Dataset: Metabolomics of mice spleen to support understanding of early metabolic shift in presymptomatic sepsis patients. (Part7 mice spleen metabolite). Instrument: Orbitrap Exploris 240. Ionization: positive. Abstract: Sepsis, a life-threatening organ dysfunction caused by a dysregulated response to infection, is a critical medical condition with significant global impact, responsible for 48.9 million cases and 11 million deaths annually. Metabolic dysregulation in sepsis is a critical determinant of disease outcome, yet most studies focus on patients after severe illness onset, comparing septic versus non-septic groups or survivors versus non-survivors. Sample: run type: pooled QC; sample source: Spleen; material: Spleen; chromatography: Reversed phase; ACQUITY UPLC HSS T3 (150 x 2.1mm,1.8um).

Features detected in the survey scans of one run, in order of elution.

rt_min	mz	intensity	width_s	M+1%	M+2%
4.52	613.159	1.2e6	3	-	-
4.52	274.187	1.0e6	3	-	-
4.52	331.234	9.0e5	3	-	-
4.52	430.259	4.9e5	3	-	-
4.52	445.255	4.4e5	3	-	-
4.52	641.415	3.4e5	3	-	-
4.53	282.120	2.1e6	3	-	-
4.53	478.604	1.7e6	3	77	-
4.53	249.108	9.6e5	3	-	-
4.53	355.544	6.8e5	3	54	-
4.53	717.403	6.1e5	3	68	-
4.53	289.151	5.6e5	3	-	-
4.53	649.806	3.5e5	3	-	-
4.54	213.134	8.4e5	3	16	-
4.54	649.084	6.4e5	3	-	-
4.54	649.168	6.2e5	4	-	-
4.54	649.001	5.1e5	5	-	-
4.54	708.000	5.1e5	4	-	-
4.54	708.182	4.6e5	3	-	-
4.54	648.918	3.6e5	5	142	-
4.54	707.909	3.4e5	4	-	-
4.55	458.236	2.2e6	4	24	-
4.55	375.224	6.4e5	3	-	-
4.55	389.240	5.3e5	3	-	-
4.55	659.756	4.1e5	4	-	-
4.55	552.312	3.9e5	3	-	-
4.55	659.839	3.8e5	4	-	-
4.55	638.408	3.6e5	5	-	-
4.55	719.825	3.6e5	3	-	-
4.55	660.006	3.6e5	3	-	-
4.55	708.091	3.4e5	4	-	-
4.55	609.161	2.9e5	3	-	-
4.55	674.178	2.8e5	4	-	-
4.56	288.155	2.0e6	6	12	-
4.56	319.161	4.9e5	3	-	-
4.56	265.687	4.0e5	3	-	-
4.56	719.733	3.2e5	3	-	-
4.57	468.600	2.7e6	3	72	-
4.57	208.653	1.5e6	3	-	-
4.57	290.171	8.5e5	3	-	-
4.57	416.298	8.2e5	3	-	-
4.57	244.129	7.8e5	3	-	-
4.57	245.113	6.4e5	3	-	-
4.57	562.847	6.3e5	3	-	-
4.57	563.015	5.2e5	3	-	-
4.57	675.217	5.1e5	3	-	-
4.57	844.019	4.1e5	3	-	-
4.57	627.651	3.9e5	4	-	-
4.57	843.768	3.1e5	3	55	-
4.57	675.618	3.1e5	3	-	-
4.57	684.801	3.1e5	3	-	-
4.57	563.182	3.0e5	3	-	-
4.58	407.686	8.5e5	3	-	-
4.58	620.127	6.6e5	3	-	-
4.58	619.875	5.3e5	3	58	-
4.58	619.624	4.7e5	3	-	-
4.58	307.169	3.3e5	3	-	-
4.58	684.620	3.0e5	5	-	-
4.60	408.190	2.6e6	3	38	-
4.60	310.140	2.3e6	3	-	-
4.60	229.118	1.9e6	3	11	-
4.60	297.108	1.7e6	3	-	-
4.60	290.135	1.3e6	3	-	-
4.60	143.081	8.9e5	3	-	-
4.60	272.124	7.4e5	3	-	-
4.60	347.229	6.6e5	2	-	-
4.60	282.143	4.9e5	3	-	-
4.60	115.087	4.8e5	3	-	-
4.60	657.902	4.8e5	3	-	-
4.60	657.651	3.9e5	3	-	-
4.60	392.221	3.3e5	3	-	-
4.60	638.325	3.1e5	5	-	-
4.61	283.129	2.6e6	3	-	-
4.61	346.172	1.3e6	3	-	-
4.61	197.090	1.2e6	3	-	-
4.61	249.108	8.6e5	3	-	-
4.61	461.272	6.6e5	3	-	-
4.61	374.240	5.6e5	2	-	-
4.61	284.122	5.5e5	2	-	-
4.61	368.154	5.4e5	3	-	-
4.61	666.440	5.3e5	3	-	-
4.61	533.552	4.2e5	3	-	-
4.61	648.632	3.9e5	3	-	-
4.61	407.250	2.9e5	2	-	-
4.62	245.077	2.7e6	3	-	-
4.62	86.096	1.6e6	3	-	-
4.62	388.256	1.4e6	3	-	-
4.62	340.198	9.0e5	4	-	-
4.62	540.986	5.9e5	3	114	-
4.62	255.132	4.8e5	3	-	-
4.62	215.139	4.6e5	3	-	-
4.62	649.798	4.2e5	3	-	-
4.62	533.353	3.9e5	3	-	-
4.62	468.220	3.8e5	3	-	-
4.62	649.598	3.6e5	3	-	-
4.62	345.002	3.4e5	3	-	-
4.62	649.999	3.1e5	4	-	-
4.63	150.058	1.1e6	3	-	-
4.63	112.051	9.9e5	3	-	-
4.63	338.075	7.8e5	3	-	-
4.63	259.093	6.2e5	2	-	-
4.63	241.079	5.5e5	3	-	-
4.63	286.685	4.1e5	3	-	-
4.63	402.246	2.9e5	3	-	-
4.64	277.103	1.4e6	3	-	-
4.64	90.055	1.2e6	3	-	-
4.64	222.656	9.0e5	3	-	-
4.64	331.234	8.8e5	3	-	-
4.64	219.098	6.8e5	3	-	-
4.64	292.151	5.6e5	3	-	-
4.64	546.324	4.6e5	5	-	-
4.64	258.174	4.0e5	3	-	-
4.64	130.050	3.9e5	3	-	-
4.64	382.717	2.8e5	3	-	-
4.64	471.299	2.8e5	3	-	-
4.65	332.076	1.6e6	3	-	-
4.65	296.172	9.1e5	2	-	-
4.65	286.187	6.7e5	2	-	-
4.65	564.665	5.8e5	3	71	-
4.65	629.996	5.1e5	3	-	-
4.65	241.155	3.0e5	37	-	-
4.66	261.090	5.9e5	3	-	-
4.66	630.197	4.8e5	3	-	-
4.66	787.243	4.3e5	3	57	-
4.66	595.305	3.7e5	3	-	-
4.66	630.396	3.5e5	5	-	-
4.66	629.795	3.5e5	3	-	-
4.66	244.171	3.4e5	3	-	-
4.66	787.493	3.3e5	3	-	-
4.66	216.124	3.0e5	3	-	-
4.66	644.404	2.9e5	3	-	-
4.66	525.165	2.8e5	3	-	-
4.66	644.202	2.7e5	3	-	-
4.67	624.394	2.4e6	2	-	-
4.67	506.955	2.0e6	3	62	-
4.67	373.256	1.2e6	3	-	-
4.67	248.653	4.1e5	3	-	-
4.67	667.208	3.1e5	3	-	-
4.67	162.076	2.8e5	3	-	-
4.67	86.060	2.7e5	3	-	-
4.68	697.957	5.7e5	3	-	-
4.68	697.789	5.5e5	3	69	-
4.68	598.392	4.3e5	3	-	-
4.68	375.235	4.0e5	3	-	-
4.68	598.535	3.2e5	3	-	-
4.68	147.076	2.8e5	3	-	-
4.68	598.249	2.8e5	3	-	-
4.68	698.288	2.7e5	5	-	-
4.69	235.129	1.9e6	3	-	-
4.69	767.908	1.3e6	3	78	-
4.69	204.087	6.4e5	3	-	-
4.69	592.973	5.5e5	3	-	-
4.69	740.963	4.0e5	3	-	-
4.69	317.182	3.8e5	3	-	-
4.69	593.374	3.7e5	2	-	-
4.69	592.772	3.4e5	3	-	-
4.69	755.219	3.4e5	3	-	-
4.69	239.147	2.7e5	3	-	-
4.71	335.177	1.9e6	3	36	-
4.71	265.085	1.3e6	3	-	-
4.71	265.687	1.1e6	3	-	-
4.71	303.166	7.7e5	3	-	-
4.71	203.613	3.8e5	3	-	-
4.71	604.378	3.8e5	4	-	-
4.71	741.214	3.6e5	4	-	-
4.71	593.173	3.5e5	3	-	-
4.71	604.578	3.2e5	3	-	-
4.71	669.347	2.8e5	4	-	-
4.72	559.320	9.1e5	3	-	-
4.72	222.656	9.0e5	3	-	-
4.72	406.220	8.8e5	3	-	-
4.72	530.366	6.1e5	3	-	-
4.72	398.478	5.7e5	3	-	-
4.72	371.744	3.9e5	3	31	-
4.73	795.447	2.6e6	3	75	-
4.73	568.976	1.3e6	3	-	-
4.73	706.264	1.0e6	3	-	-
4.73	359.240	9.0e5	3	-	-
4.73	398.227	8.2e5	3	-	-
4.73	784.850	7.6e5	3	-	-
4.73	706.164	7.1e5	4	-	-
4.73	706.566	6.1e5	4	-	-
4.73	642.242	6.1e5	5	-	-
4.73	579.854	5.7e5	3	74	-
4.73	569.645	5.5e5	3	-	-
4.73	347.229	5.0e5	3	-	-
4.73	642.151	4.9e5	4	-	-
4.73	124.052	4.6e5	3	-	-
4.73	715.248	4.5e5	3	-	-
4.73	185.165	4.0e5	4	-	-
4.73	695.423	3.8e5	3	-	-
4.73	706.767	3.1e5	3	-	-
4.73	203.103	2.7e5	3	-	-
4.74	645.643	1.3e6	3	-	-
4.74	695.623	1.1e6	3	-	-
4.74	695.824	1.0e6	3	-	-
4.74	726.096	9.6e5	4	-	-
4.74	245.113	8.8e5	4	-	-
4.74	706.366	8.2e5	3	-	-
4.74	642.333	7.4e5	3	-	-
4.74	829.825	6.9e5	3	-	-
4.74	706.466	6.7e5	3	-	-
4.74	719.069	6.0e5	3	-	-
4.74	653.793	6.0e5	3	-	-
4.74	725.972	5.9e5	3	124	-
4.74	652.783	5.9e5	3	-	-
4.74	815.476	5.7e5	2	-	-
4.74	696.024	5.6e5	3	-	-
4.74	719.172	5.5e5	3	-	-
4.74	815.726	4.8e5	3	-	-
4.74	90.055	4.6e5	4	-	-
4.74	715.134	4.5e5	3	-	-
4.74	869.277	4.5e5	3	-	-
4.74	696.227	4.4e5	3	-	-
4.74	784.738	4.2e5	3	-	-
4.74	869.528	4.1e5	3	-	-
4.74	715.359	4.1e5	2	-	-
4.74	579.687	3.9e5	3	168	-
4.74	784.627	3.9e5	3	73	-
4.74	654.066	3.8e5	3	-	-
4.74	652.382	3.7e5	3	-	-
4.74	706.065	3.6e5	4	-	-
4.74	643.923	3.5e5	4	-	-
4.74	642.059	3.4e5	5	-	-
4.74	718.971	3.3e5	4	-	-
4.74	641.970	3.3e5	3	-	-
4.74	642.515	3.2e5	3	66	-
4.74	272.160	3.2e5	3	-	-
4.74	114.055	2.9e5	4	-	-
4.74	804.526	2.8e5	3	-	-
4.75	251.106	2.1e6	3	-	-
4.75	726.223	1.3e6	3	-	-
4.75	726.348	9.3e5	4	-	-
4.75	343.209	8.2e5	3	-	-
4.75	652.583	6.9e5	3	-	-
4.75	653.884	6.1e5	3	-	-
4.75	263.124	6.0e5	3	-	-
4.75	645.421	5.6e5	4	141	-
4.75	396.222	5.2e5	3	-	-
4.75	416.262	5.0e5	3	-	-
4.75	642.424	4.6e5	4	-	-
4.75	311.623	4.6e5	3	-	-
4.75	719.271	4.1e5	5	-	-
4.75	829.968	4.0e5	4	-	-
4.75	829.537	3.9e5	3	-	-
4.75	643.622	3.7e5	3	-	-
4.75	830.111	3.6e5	3	-	-
4.75	829.680	3.6e5	4	-	-
4.75	676.441	3.2e5	4	-	-
4.75	811.727	3.0e5	3	-	-
4.75	726.599	2.8e5	4	-	-
4.75	736.478	2.8e5	3	-	-
4.75	643.723	2.7e5	4	-	-
4.76	86.096	1.6e6	3	-	-
4.76	645.532	8.9e5	3	74	-
4.76	516.946	7.2e5	2	-	-
4.76	424.217	6.9e5	3	27	-
4.76	645.977	6.6e5	4	-	-
4.76	255.132	4.4e5	3	-	-
4.76	517.614	2.9e5	3	-	-
4.76	653.974	2.8e5	5	-	-
4.76	742.230	2.8e5	3	-	-
4.78	487.251	1.1e6	3	-	-
4.78	286.187	9.9e5	3	-	-
4.78	208.653	3.6e5	3	-	-
4.79	303.145	2.5e6	3	16	-
4.79	233.113	2.5e6	3	9	-
4.79	253.068	7.2e5	3	-	-
4.80	363.212	9.0e5	3	61	-
4.80	238.124	8.7e5	3	22	-
4.80	473.272	6.1e5	3	69	-
4.80	475.241	4.9e5	3	-	-
4.80	127.050	4.7e5	3	-	-
4.80	323.064	3.5e5	2	-	-
4.80	225.087	2.8e5	3	-	-
4.82	398.204	2.9e6	3	17	-
4.82	242.114	2.8e6	3	13	-
4.82	488.265	2.7e6	3	44	-
4.82	485.326	6.6e5	3	59	-
4.82	264.095	5.9e5	3	-	-
4.82	319.866	4.6e5	3	41	-
4.82	339.059	4.3e5	3	-	-
4.82	359.723	3.8e5	2	-	-
4.82	313.175	3.2e5	3	-	-
4.82	273.108	2.7e5	3	-	-
4.83	288.203	1.8e6	3	10	-
4.83	290.135	1.5e6	3	13	-
4.83	417.222	1.2e6	3	-	-
4.83	407.207	5.4e5	3	-	-
4.83	229.155	4.7e5	3	-	-
4.83	281.640	3.6e5	3	32	-
4.83	315.194	3.4e5	3	-	-
4.83	655.586	3.2e5	3	-	-
4.83	272.124	2.8e5	3	-	-
4.83	363.698	2.7e5	3	-	-
4.83	375.224	2.7e5	3	-	-
4.84	592.655	2.9e6	3	102	-
4.84	258.145	6.5e5	3	-	-
4.84	662.661	3.5e5	3	59	-
4.84	662.912	3.3e5	3	-	-
4.84	246.145	3.2e5	4	-	-
4.84	444.742	3.0e5	2	-	-
4.84	610.628	2.7e5	3	-	-
4.85	384.188	1.7e6	3	16	-
4.85	400.230	3.8e5	3	-	-
4.86	311.124	1.4e6	3	-	-
4.86	301.205	1.4e6	3	28	-
4.86	318.177	1.1e6	2	-	-
4.86	416.262	1.1e6	3	17	11
4.86	252.159	6.9e5	10	16	-
4.86	261.090	6.7e5	4	-	-
4.86	279.101	6.5e5	4	-	-
4.86	315.646	5.3e5	3	-	-
4.86	237.163	3.8e5	3	-	-
4.86	400.753	3.6e5	2	44	-
4.86	255.095	3.6e5	3	-	-
4.86	341.709	3.3e5	3	-	-
4.86	630.284	3.1e5	3	-	-
4.86	183.076	3.1e5	3	-	-
4.86	409.245	3.0e5	3	-	-
4.87	222.656	9.9e5	3	-	-
4.87	517.161	8.6e5	3	-	-
4.87	359.265	8.4e5	3	-	-
4.87	104.071	5.9e5	4	-	-
4.87	317.159	5.0e5	3	28	-
4.87	275.125	3.6e5	3	-	-
4.88	306.166	2.1e6	3	-	-
4.88	445.733	1.3e6	3	50	-
4.88	345.213	1.1e6	3	-	-
4.88	732.379	8.2e5	3	45	-
4.88	477.249	7.9e5	3	-	-
4.88	375.235	7.0e5	3	-	-
4.88	604.896	6.4e5	3	76	-
4.88	260.160	4.5e5	4	-	-
4.88	187.108	4.1e5	3	-	-
4.88	74.060	3.5e5	18	-	-
4.88	270.145	3.0e5	2	-	-
4.88	288.155	2.9e5	3	-	-
4.88	227.100	2.8e5	3	-	-
4.89	424.207	1.0e6	3	44	-
4.89	335.188	6.8e5	3	-	-
4.89	403.599	4.3e5	3	-	-
4.89	440.225	3.8e5	3	-	-
4.89	400.256	3.4e5	4	-	-
4.91	336.729	8.2e5	3	-	-
4.91	603.262	8.0e5	3	-	-
4.91	495.273	7.6e5	3	63	-
4.91	331.198	6.4e5	3	-	-
4.91	431.261	6.2e5	3	-	-
4.91	304.187	4.2e5	3	-	-
4.91	317.182	2.9e5	3	-	-
4.92	359.240	2.2e6	3	-	-
4.92	384.711	1.8e6	3	48	-
4.92	244.129	1.1e6	5	10	-
4.92	349.185	9.7e5	3	-	-
4.92	639.357	6.4e5	3	31	-
4.92	345.225	2.9e5	7	-	-
4.92	402.247	2.7e5	3	-	-
4.93	259.161	2.6e6	3	44	-
4.93	317.218	1.9e6	3	13	-
4.93	802.455	9.5e5	3	78	-
4.93	401.731	8.8e5	3	34	-
4.93	415.197	8.3e5	3	-	-
4.93	404.175	6.8e5	3	-	-
4.93	401.982	6.5e5	3	-	-
4.93	476.278	5.5e5	5	48	-
4.93	272.682	3.1e5	3	-	-
4.94	153.066	1.4e6	3	-	-
4.94	234.650	1.3e6	3	-	-
4.94	545.297	8.9e5	3	94	-
4.94	468.293	7.7e5	3	-	-
4.94	614.172	6.2e5	3	-	-
4.94	113.035	5.2e5	3	-	-
4.94	251.064	5.2e5	3	-	-
4.94	767.212	4.4e5	3	63	-
4.94	614.372	3.3e5	4	-	-
4.94	628.522	3.3e5	3	-	-
4.94	767.463	3.2e5	5	50	-
4.94	613.770	3.1e5	5	-	-
4.95	260.635	1.9e6	3	-	-
4.95	206.139	1.8e6	3	-	-
4.95	604.318	1.2e6	3	34	-
4.95	197.626	1.2e6	3	-	-
4.95	318.631	1.1e6	3	27	-
4.95	356.745	9.3e5	3	44	-
4.95	640.414	8.8e5	3	65	-
4.95	520.263	8.4e5	3	-	-
4.95	283.158	8.3e5	3	27	-
4.95	427.279	7.3e5	3	58	-
4.95	432.220	7.3e5	3	-	-
4.95	613.971	5.2e5	4	-	-
4.95	406.698	4.7e5	3	-	-
4.95	302.662	4.7e5	3	-	-
4.95	454.241	4.1e5	3	-	-
4.95	303.166	3.6e5	3	-	-
4.95	129.102	3.4e5	3	-	-
4.95	776.465	3.2e5	4	-	-
4.95	398.203	2.9e5	3	-	-
4.95	737.942	2.9e5	5	-	-
4.95	319.631	2.8e5	3	-	-
